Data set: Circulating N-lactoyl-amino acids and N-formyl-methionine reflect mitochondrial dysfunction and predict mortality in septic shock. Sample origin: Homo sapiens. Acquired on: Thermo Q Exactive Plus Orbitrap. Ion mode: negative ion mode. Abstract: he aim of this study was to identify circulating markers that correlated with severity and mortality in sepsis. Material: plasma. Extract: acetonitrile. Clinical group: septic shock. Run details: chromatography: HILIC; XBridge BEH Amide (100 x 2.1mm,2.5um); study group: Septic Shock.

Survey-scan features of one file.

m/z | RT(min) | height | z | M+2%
84.009 | 5.65 | 7.0e4 | - | -
254.891 | 5.65 | 6.7e4 | - | -
203.104 | 5.67 | 7.7e5 | - | -
430.156 | 5.67 | 1.2e5 | - | -
222.098 | 5.67 | 1.1e5 | - | -
112.040 | 5.67 | 6.9e4 | - | -
166.996 | 5.69 | 6.7e5 | - | -
221.067 | 5.69 | 1.9e5 | - | -
364.060 | 5.71 | 1.2e6 | - | -
291.058 | 5.71 | 1.1e6 | - | -
442.992 | 5.71 | 6.2e5 | - | -
337.060 | 5.71 | 5.7e5 | - | -
524.995 | 5.71 | 5.3e5 | - | -
590.967 | 5.71 | 5.1e5 | - | -
528.066 | 5.71 | 5.0e5 | - | -
672.971 | 5.71 | 5.0e5 | - | -
255.056 | 5.71 | 4.8e5 | - | -
508.964 | 5.71 | 4.2e5 | - | -
376.071 | 5.71 | 3.9e5 | - | -
294.069 | 5.71 | 3.6e5 | - | -
664.983 | 5.71 | 3.0e5 | - | -
731.012 | 5.73 | 1.0e6 | - | -
446.063 | 5.73 | 8.7e5 | - | -
373.060 | 5.73 | 8.6e5 | - | -
455.064 | 5.73 | 6.6e5 | - | -
171.027 | 5.73 | 4.5e5 | - | -
113.993 | 5.73 | 4.1e5 | - | -
754.973 | 5.73 | 3.8e5 | - | -
501.066 | 5.73 | 3.3e5 | - | -
419.063 | 5.73 | 3.3e5 | - | -
174.037 | 5.73 | 2.7e5 | - | -
118.969 | 5.73 | 2.6e5 | - | -
185.043 | 5.73 | 2.5e5 | - | -
331.001 | 5.73 | 2.3e5 | - | -
140.971 | 5.73 | 2.3e5 | - | -
226.027 | 5.73 | 2.3e5 | - | -
610.069 | 5.73 | 2.1e5 | - | -
252.046 | 5.73 | 1.9e5 | - | -
455.013 | 5.75 | 9.5e5 | - | -
730.049 | 5.75 | 6.6e5 | - | -
